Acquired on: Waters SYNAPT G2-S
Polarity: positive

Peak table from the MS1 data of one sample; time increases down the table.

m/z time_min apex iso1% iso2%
237.031 7.78 7.4e2 - -
336.966 7.78 4.2e2 - -
62.986 7.78 4.0e2 - -
424.316 7.78 6.8e2 20 -
350.077 7.78 5.4e2 - -
319.249 7.78 4.4e2 - -
250.052 7.79 7.0e2 - -
190.183 7.79 4.5e2 - -
313.003 7.79 4.9e2 - -
429.074 7.79 3.9e2 - -
237.039 7.80 5.4e2 - -
136.997 7.80 4.4e2 - -
298.147 7.88 4.0e2 - -
417.018 7.90 5.0e2 - -
665.506 7.94 6.4e2 40 -
161.030 7.96 5.6e2 - -
347.142 8.01 4.2e2 - -
319.248 8.06 4.4e2 - -
363.167 8.06 4.0e2 - -
135.999 8.10 7.9e2 - -
218.991 8.10 4.7e2 - -
411.064 8.10 5.6e2 - -
363.164 8.10 5.0e2 - -
62.986 8.10 4.2e2 - -
79.048 8.10 4.0e2 - -
100.997 8.10 5.7e2 - -
132.004 8.10 4.3e2 - -
275.019 8.11 5.7e2 - -
350.076 8.11 5.1e2 - -
182.172 8.11 4.5e2 - -
251.009 8.11 5.2e2 - -
220.998 8.11 4.0e2 - -
237.035 8.12 7.4e2 - -
347.143 8.12 5.8e2 - -
298.146 8.12 5.2e2 - -
192.055 8.13 4.0e2 - -
250.052 8.15 4.2e2 - -
354.129 8.16 3.9e2 - -
230.083 8.16 5.2e2 - -
132.006 8.16 4.8e2 - -
